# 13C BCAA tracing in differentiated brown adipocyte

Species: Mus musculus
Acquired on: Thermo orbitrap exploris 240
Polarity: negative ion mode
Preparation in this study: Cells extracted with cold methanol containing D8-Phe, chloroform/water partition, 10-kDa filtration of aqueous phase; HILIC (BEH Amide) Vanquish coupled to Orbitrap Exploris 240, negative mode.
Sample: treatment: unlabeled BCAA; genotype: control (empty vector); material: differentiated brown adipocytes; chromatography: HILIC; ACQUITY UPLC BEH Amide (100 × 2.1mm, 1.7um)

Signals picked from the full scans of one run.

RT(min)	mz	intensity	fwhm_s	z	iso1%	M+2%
0.31	201.0712	9.2e4	4	-	-	-
0.53	114.9363	7.2e5	1	-	-	-
0.53	417.2102	7.2e5	2	1	21	-
0.53	87.0087	5.0e5	1	-	-	-
0.53	213.0557	4.0e5	1	-	-	-
0.53	168.9893	3.2e5	1	-	-	-
0.53	146.9084	3.1e5	1	-	-	-
0.53	215.0328	2.8e5	1	-	-	-
0.53	321.2107	2.6e5	1	-	-	-
0.53	183.0046	2.4e5	1	-	-	-
0.53	307.1950	2.2e5	1	-	-	-
0.53	124.0074	1.8e5	1	-	-	-
0.53	137.0244	1.6e5	1	-	-	-
0.53	123.9021	1.6e5	1	-	-	-
0.53	134.0473	1.6e5	13	-	-	-
0.53	403.1946	1.6e5	1	-	-	-
0.53	313.1917	1.3e5	1	-	-	-
0.53	112.9992	1.2e5	1	-	-	-
0.53	143.1078	1.1e5	6	-	-	-
0.53	115.0037	9.2e4	6	-	-	-
0.53	114.0197	9.0e4	3	-	-	-
0.53	130.9573	8.5e4	5	-	-	-
0.54	337.2363	1.1e6	2	1	20	-
0.54	279.1636	1.1e6	1	1	14	-
0.54	465.2890	9.8e5	2	1	26	-
0.54	365.2668	8.1e5	3	1	23	-
0.54	227.2017	6.3e5	1	1	11	-
0.54	353.0483	6.3e5	1	1	18	-
0.54	281.2487	5.9e5	2	1	20	-
0.54	425.2576	5.5e5	2	1	21	-
0.54	241.2174	5.2e5	2	1	19	-
0.54	421.2262	4.9e5	1	-	-	-
0.54	381.2312	4.7e5	1	-	-	-
0.54	411.2419	4.2e5	1	-	-	-
0.54	195.0696	3.9e5	2	-	-	-
0.54	253.2174	3.9e5	2	-	-	-
0.54	305.0820	3.5e5	1	-	-	-
0.54	269.2486	3.5e5	1	1	23	-
0.54	311.2958	3.2e5	1	1	19	-
0.54	367.3576	3.1e5	1	-	-	-
0.54	88.0040	3.0e5	4	-	-	-
0.54	323.1900	2.9e5	2	-	-	-
0.54	465.3042	2.8e5	1	-	-	-
0.54	367.2156	2.7e5	1	-	-	-
0.54	179.0561	2.3e5	1	-	-	-
0.54	350.1247	2.1e5	1	-	-	-
0.54	297.2438	1.9e5	1	-	-	-
0.54	316.9362	1.9e5	3	-	-	-
0.54	229.0506	1.8e5	1	-	-	-
0.54	230.9969	1.8e5	3	-	-	-
0.54	252.0735	1.7e5	1	-	-	-
0.54	368.2412	1.5e5	4	-	-	-
0.54	381.3732	1.5e5	1	-	-	-
0.54	223.1010	1.5e5	1	-	-	-
0.54	156.0014	1.5e5	23	-	-	-
0.54	371.0592	1.4e5	1	-	-	-
0.54	249.0779	1.4e5	1	-	-	-
0.54	256.9612	1.4e5	9	-	-	-
0.54	393.2675	1.4e5	4	-	-	-
0.54	395.3892	1.3e5	4	-	-	-
0.54	367.2306	1.3e5	1	-	-	-
0.54	317.2507	1.3e5	1	-	-	-
0.54	365.2358	1.3e5	1	-	-	-
0.54	269.2123	1.3e5	1	-	-	-
0.54	183.0101	1.3e5	3	-	-	-
0.54	377.2360	1.3e5	1	-	-	-
0.54	201.9664	1.3e5	4	-	-	-
0.54	188.0104	1.3e5	1	-	-	-
0.54	374.8941	1.2e5	9	-	-	-
0.54	180.8786	1.2e5	1	-	-	-
0.54	266.1475	1.2e5	1	-	-	-
0.54	182.0094	1.2e5	1	-	-	-
0.54	229.0540	1.1e5	1	-	-	-
0.54	257.0603	1.1e5	1	-	-	-
0.54	345.2814	1.1e5	4	-	-	-
0.54	195.0177	9.5e4	6	-	-	-
0.54	171.0274	8.9e4	5	-	-	-
0.54	233.9242	8.3e4	1	-	-	-
0.54	237.1166	8.3e4	1	-	-	-
0.54	185.0607	8.2e4	1	-	-	-
0.54	485.2818	1.0e6	4	1	39	-
0.54	181.0540	5.3e5	3	-	-	-
0.54	424.1772	5.0e5	2	-	-	-
0.54	187.0420	5.0e5	3	-	-	-
0.54	155.8741	4.6e5	1	-	-	-
0.54	469.2839	4.4e5	2	-	-	-
0.54	156.9909	4.2e5	14	-	-	-
0.54	178.8804	4.0e5	1	-	-	-
0.54	286.1352	3.0e5	3	-	-	-
0.54	201.0227	2.6e5	2	-	-	-
0.54	310.9021	2.4e5	3	-	-	-
0.54	340.2092	2.1e5	4	-	-	-
0.54	314.9388	2.0e5	2	-	-	-
0.54	188.0023	1.8e5	2	-	-	-
0.54	419.2388	1.6e5	4	-	-	-
0.54	255.9922	1.6e5	4	-	-	-
0.54	481.2993	1.5e5	4	-	-	-
0.54	96.9601	1.4e5	12	-	-	-
0.54	447.2703	1.3e5	4	-	-	-
0.54	235.9537	9.5e4	3	-	-	-
0.54	349.2050	9.5e4	1	-	-	-
0.54	101.0608	8.3e4	9	-	-	-
0.54	493.3202	8.2e4	1	-	-	-
0.54	206.9435	1.1e6	3	-	-	-
0.54	126.9051	7.5e5	4	-	-	-
0.54	248.9733	6.3e5	2	-	-	-
0.54	421.2027	5.6e5	3	1	27	-
0.54	226.0180	5.1e5	3	-	-	-
0.54	279.1272	3.7e5	2	-	-	-
0.54	305.1758	2.8e5	2	-	-	-
0.54	223.0202	2.5e5	18	-	-	-
0.54	455.2682	2.0e5	2	-	-	-
0.54	94.0047	2.0e5	29	-	-	-
0.54	383.1423	1.7e5	4	-	-	-
0.54	149.9945	1.6e5	14	-	-	-
0.54	208.9405	1.6e5	4	-	-	-
0.54	495.3364	1.4e5	2	-	-	-
0.54	239.9702	1.4e5	4	-	-	-
0.54	81.2966	1.3e5	2	-	-	-
0.54	233.0854	1.3e5	2	-	-	-
0.54	135.9710	1.1e5	13	-	-	-
0.54	440.1512	1.1e5	2	-	-	-
0.54	437.1766	9.9e4	2	-	-	-
0.54	121.9996	9.3e4	11	-	-	-
0.54	171.1027	8.1e4	4	-	-	-
0.55	375.1727	1.1e6	2	-	-	-
0.55	410.1616	1.1e6	3	1	24	-
0.55	213.9638	9.6e5	3	-	-	-
0.55	258.1219	3.4e5	3	2	42	-
0.55	315.1368	3.0e5	3	-	-	-
0.55	673.3575	2.8e5	2	-	-	-
0.55	437.2577	2.7e5	2	-	-	-
0.55	489.1905	2.6e5	2	-	-	-
0.55	426.1357	2.4e5	3	-	-	-
0.55	665.3912	2.2e5	2	-	-	-
0.55	423.1610	2.2e5	2	-	-	-
0.55	160.9566	1.2e5	2	-	-	-
0.55	687.3731	1.2e5	2	-	-	-
0.55	280.1169	1.1e5	4	-	-	-
0.55	167.8367	1.0e5	11	-	-	-
0.55	495.1394	1.0e5	3	-	-	-
0.55	194.8558	8.9e4	4	-	-	-
0.56	396.1460	8.9e5	4	1	19	-
0.56	249.1498	6.2e5	3	-	-	-
0.56	637.3604	5.5e5	3	-	-	-
0.56	623.3449	5.4e5	3	-	-	-
0.56	183.0118	5.4e5	3	-	-	-
0.56	651.3762	5.2e5	2	-	-	-
0.56	467.3047	5.2e5	3	-	-	-
0.56	167.0381	5.0e5	5	-	-	-
0.56	483.1694	4.5e5	3	-	-	-
0.56	659.3420	3.8e5	2	-	-	-
0.56	161.9136	3.4e5	4	-	-	-
0.56	369.0434	3.0e5	8	-	-	-
0.56	200.9865	2.8e5	6	-	-	-
0.56	273.1172	2.5e5	4	-	-	-
0.56	117.9287	2.4e5	13	-	-	-
0.56	412.1200	2.3e5	3	-	-	-
0.56	243.9922	2.2e5	4	-	-	-
0.56	116.0354	2.0e5	13	-	-	-
0.56	236.1089	1.8e5	4	-	-	-
0.56	282.0575	1.7e5	3	-	-	-
0.56	475.1749	1.7e5	3	-	-	-
0.56	156.9984	1.6e5	13	-	-	-
0.56	369.1269	1.6e5	4	-	-	-
0.56	186.0773	1.4e5	13	-	-	-
0.56	169.8336	1.4e5	6	-	-	-
0.56	230.0129	1.3e5	6	-	-	-
0.56	491.0147	1.2e5	9	-	-	-
0.56	197.0273	1.2e5	3	-	-	-
0.56	481.1238	1.1e5	3	-	-	-
0.56	79.9564	7.8e4	6	-	-	-
0.58	379.1557	7.6e5	3	-	-	-
0.58	179.9890	7.0e5	12	-	-	-
0.58	382.1302	5.8e5	3	-	-	-
0.58	337.1846	4.4e5	4	-	-	-
0.58	239.9974	3.0e5	3	-	-	-
0.58	158.9391	2.7e5	13	-	-	-
0.58	409.1455	2.2e5	3	-	-	-
0.58	75.0088	1.4e5	22	-	-	-
0.58	114.9341	1.3e5	13	-	-	-
0.58	277.1446	9.9e4	3	-	-	-
0.58	154.0371	8.5e4	14	-	-	-
0.59	309.1533	9.5e5	4	-	-	-
0.59	323.1689	7.6e5	4	1	24	-
0.59	283.1376	4.5e5	5	-	-	-
0.59	130.9442	4.4e5	5	-	-	-
0.59	169.0143	4.1e5	3	-	-	-
0.59	129.0306	1.4e5	10	-	-	-
0.61	295.1374	8.2e5	4	-	-	-
0.61	166.0405	7.3e5	3	-	-	-
0.61	326.9906	2.7e5	3	-	-	-
0.61	222.0933	2.7e5	4	-	-	-
0.61	324.0162	2.5e5	4	-	-	-
0.61	154.9988	1.7e5	3	-	-	-
0.62	497.0766	1.1e6	3	-	-	-
0.62	447.0640	7.5e5	3	-	-	-
0.62	569.2439	6.6e5	3	-	-	-
0.62	129.0558	3.7e5	4	-	-	-
0.62	561.0731	2.9e5	3	-	-	-
0.62	126.9530	2.4e5	5	-	-	-
0.62	119.0170	2.3e5	12	-	-	-
0.62	91.0214	2.3e5	3	-	-	-
0.62	416.0220	2.0e5	5	-	-	-
0.62	78.9189	9.7e4	9	-	-	-
0.62	155.9609	8.3e4	8	-	-	-
0.62	209.0454	8.1e4	3	-	-	-
0.63	266.1195	1.0e6	3	-	-	-
0.63	281.1251	4.9e5	3	-	-	-
0.63	179.0381	3.6e5	17	-	-	-
0.63	225.1497	2.8e5	4	-	-	-
0.63	251.0597	2.4e5	4	-	-	-
0.63	188.9862	1.9e5	10	-	-	-
0.63	138.9707	1.4e5	13	-	-	-
0.63	233.9244	1.2e5	4	-	-	-
0.63	202.0976	1.2e5	11	-	-	-
0.63	202.0274	1.1e5	11	-	-	-
0.63	180.0303	1.0e5	9	-	-	-
0.63	247.9176	9.3e4	5	-	-	-
0.65	172.9579	9.5e5	5	-	-	-
0.65	353.0485	9.3e5	5	-	-	-
0.65	299.0266	8.3e5	4	-	-	-
0.65	151.0877	7.1e5	3	-	-	-
0.65	204.9732	6.9e5	3	-	-	-
0.65	232.9248	6.4e5	5	-	-	-
0.65	242.0562	5.0e5	3	-	-	-
0.65	255.9633	4.5e5	4	-	-	-
0.65	314.9280	4.4e5	4	-	-	-
0.65	254.9612	4.0e5	5	-	-	-
0.65	181.9917	3.8e5	3	-	-	-
0.65	285.0441	3.0e5	7	-	-	-
0.65	113.9914	2.7e5	6	-	-	-
0.65	292.9460	2.3e5	5	-	-	-
0.65	202.0903	2.0e5	9	-	-	-
0.65	202.1010	1.8e5	9	-	-	-
0.65	154.9475	1.6e5	6	-	-	-
0.65	173.9574	1.2e5	6	-	-	-
0.65	196.9943	1.2e5	5	-	-	-
0.65	397.0385	1.2e5	4	-	-	-
0.65	131.9444	1.1e5	12	-	-	-
0.65	437.0405	1.0e5	3	-	-	-
0.65	396.9307	9.9e4	9	-	-	-
0.66	115.0401	5.4e5	4	-	-	-
0.66	84.9512	5.2e5	5	-	-	-
0.66	298.0466	2.3e5	5	-	-	-
0.66	166.0147	1.9e5	9	-	-	-
0.66	167.9317	1.2e5	3	-	-	-
0.66	111.0200	1.1e5	10	-	-	-
0.68	135.9452	8.4e5	5	-	-	-
0.68	169.0870	4.1e5	3	-	-	-
0.68	124.9915	4.1e5	3	-	-	-
0.68	137.9406	3.4e5	4	-	-	-
0.68	299.0443	1.7e5	4	-	-	-
0.69	149.0096	1.1e6	5	-	-	-
0.69	130.9442	7.5e5	7	-	-	-
0.69	119.9470	6.7e5	8	-	-	-
0.69	305.1972	2.2e5	3	-	-	-
0.69	241.0872	1.7e5	3	-	-	-
0.69	121.9719	1.7e5	6	-	-	-
0.69	155.0615	1.6e5	5	-	-	-
0.69	237.1497	1.5e5	8	-	-	-
0.69	127.0031	1.3e5	4	-	-	-
0.69	100.9336	9.7e4	12	-	-	-
0.69	171.0662	9.2e4	4	-	-	-
0.69	197.0820	9.1e4	6	-	-	-
0.71	138.0197	7.9e5	2	-	-	-
0.71	144.0455	7.3e5	4	-	-	-
0.71	115.9208	6.4e5	12	-	-	-
0.71	309.2069	5.4e5	3	-	-	-
0.71	454.0514	4.3e5	3	-	-	-
0.71	213.0155	3.3e5	5	-	-	-
0.71	193.0871	3.2e5	5	-	-	-
0.71	431.3014	2.5e5	3	-	-	-
0.71	121.9441	1.9e5	9	-	-	-
0.71	111.9473	1.3e5	34	-	-	-
0.72	241.1447	1.1e6	3	-	-	-
0.72	177.0406	9.6e5	4	-	-	-
0.72	269.2487	9.3e5	3	-	-	-
0.72	225.0077	8.9e5	5	-	-	-
0.72	269.1395	8.3e5	5	-	-	-
0.72	373.0449	7.1e5	3	-	-	-
0.72	277.1447	5.9e5	3	-	-	-
0.72	267.1275	5.8e5	3	-	-	-
0.72	239.0777	5.5e5	3	-	-	-
0.72	221.0671	5.3e5	3	-	-	-
0.72	331.1402	4.7e5	3	-	-	-
0.72	155.0714	4.3e5	6	-	-	-
0.72	79.9573	3.9e5	5	-	-	-
0.72	154.0636	3.2e5	3	-	-	-
0.72	239.0926	3.1e5	3	-	-	-
0.72	301.2174	3.0e5	3	-	-	-
0.72	227.9974	3.0e5	3	-	-	-
0.72	257.1397	2.7e5	4	-	-	-
0.72	301.0059	2.5e5	3	-	-	-
0.72	485.3123	2.2e5	4	-	-	-
0.72	179.0714	1.8e5	9	-	-	-
0.72	269.1760	1.6e5	3	-	-	-
0.72	98.0248	1.5e5	4	-	-	-
0.72	273.1346	1.5e5	4	-	-	-
0.72	393.2676	1.5e5	5	-	-	-
0.72	301.1301	1.4e5	4	-	-	-
0.72	183.1027	1.3e5	5	-	-	-
0.72	273.0991	1.2e5	3	-	-	-
0.73	167.0202	6.9e5	3	-	-	-
0.73	365.2670	6.3e5	3	-	-	-
0.73	238.9592	5.9e5	9	-	-	-
0.73	447.1345	5.7e5	3	-	-	-
0.73	309.1710	4.9e5	3	-	-	-
0.73	340.2101	3.4e5	4	-	-	-
0.73	235.1817	3.2e5	4	-	-	-
0.73	350.1088	2.9e5	3	-	-	-
0.73	226.0072	1.5e5	4	-	-	-
0.73	219.1027	9.3e4	7	-	-	-
0.73	368.2415	9.2e4	4	-	-	-
0.73	153.0922	8.9e4	5	-	-	-
0.75	217.0031	1.0e6	3	-	-	-
0.75	225.9267	8.2e5	3	-	-	-
0.75	401.8985	6.8e5	6	-	-	-
0.75	143.9915	6.7e5	13	-	-	-
0.75	243.8994	3.6e5	3	-	-	-
0.75	143.0714	3.4e5	4	-	-	-
0.75	486.8764	2.6e5	3	-	-	-
0.75	267.0236	2.1e5	3	-	-	-
0.75	235.9737	1.7e5	7	-	-	-
0.75	502.8505	1.7e5	3	-	-	-
0.75	217.8782	1.6e5	3	-	-	-
0.75	204.9539	1.6e5	21	-	-	-
0.75	138.0561	1.1e5	4	-	-	-
0.75	378.1530	1.0e5	4	-	-	-
0.76	162.9399	6.2e5	6	-	-	-
0.76	161.9136	4.5e5	4	-	-	-
0.76	332.8954	3.9e5	6	-	-	-
0.76	417.8725	3.8e5	3	-	-	-
0.76	124.9841	3.0e5	6	-	-	-
0.76	193.0507	2.1e5	5	-	-	-
0.76	247.9176	2.0e5	4	-	-	-
0.76	534.1277	1.3e5	4	-	-	-
0.76	169.0174	1.3e5	6	-	-	-
0.76	148.9702	1.3e5	8	-	-	-
0.76	512.1459	1.1e5	3	-	-	-
0.76	508.3130	9.1e4	3	-	-	-
0.76	459.9141	8.6e4	4	-	-	-
0.78	289.9590	7.9e5	6	-	-	-
0.78	374.9361	8.6e4	4	-	-	-
0.79	239.1265	8.0e5	4	1	12	-
0.79	253.1115	4.9e5	5	1	10	-
0.79	225.1110	2.9e5	7	-	-	-
0.79	237.0803	1.7e5	7	-	-	-
0.79	242.1010	1.6e5	3	-	-	-
0.79	305.9330	1.2e5	5	-	-	-
0.79	248.0178	1.1e5	11	-	-	-
0.79	239.0959	1.1e5	13	-	-	-
0.79	255.1006	1.0e5	5	-	-	-
0.79	321.1298	8.7e4	4	-	-	-
0.80	229.1446	3.2e5	7	1	15	-
0.80	286.9845	2.5e5	7	-	-	-
0.80	275.0458	1.4e5	11	-	-	-
0.80	292.0151	1.3e5	7	-	-	-
0.80	91.0553	9.8e4	9	-	-	-
0.80	294.0122	9.6e4	6	-	-	-
0.80	289.9420	9.5e4	7	-	-	-
0.80	162.9715	7.8e4	9	-	-	-
0.82	158.9774	8.5e5	8	1	6	61
0.82	206.9613	7.0e5	9	1	10	-
0.82	179.0381	3.1e5	3	-	-	-
0.82	213.1497	2.4e5	7	1	17	-
0.82	116.9725	1.9e5	18	-	-	-
0.82	284.9705	1.7e5	6	-	-	-
0.82	232.9247	1.6e5	8	-	-	-
0.82	287.9450	1.6e5	9	-	-	-
0.82	245.0432	1.3e5	8	-	-	-
0.82	286.9676	1.1e5	7	-	-	-
0.82	351.0329	8.3e4	9	-	-	-
0.83	379.2520	3.6e5	6	-	-	-
0.83	337.0239	2.5e5	3	-	-	-
0.83	113.9914	1.9e5	12	-	-	-
0.83	241.0216	1.7e5	11	-	-	-
0.83	262.9399	9.6e4	5	-	-	-
0.84	253.2174	4.0e5	6	-	-	-
0.86	351.2204	1.1e6	6	1	18	-
0.86	407.2776	1.3e5	3	-	-	-
0.86	263.0233	1.1e5	9	-	-	-
0.86	299.1866	9.4e4	7	-	-	-
0.87	241.2174	3.3e5	5	-	-	-
0.87	206.9969	1.8e5	13	-	-	-
0.87	355.0111	1.6e5	7	-	-	-
0.87	175.0612	1.1e5	6	-	-	-
0.89	227.2017	1.1e6	4	1	13	-
0.89	263.1290	3.2e5	7	1	16	-
0.89	323.1901	1.1e5	4	-	-	-
0.89	357.0083	8.8e4	15	-	-	-
0.90	137.9406	2.6e5	22	-	-	-
0.90	267.0907	2.3e5	15	-	-	-
0.90	213.1859	1.5e5	5	-	-	-
0.90	356.0690	1.2e5	12	-	-	-
0.92	129.0517	8.2e5	9	-	-	-
0.92	227.0329	2.8e5	12	-	-	-
0.92	293.0622	2.0e5	9	-	-	-
0.92	241.1446	1.3e5	10	-	-	-
0.92	382.0520	1.1e5	7	-	-	-
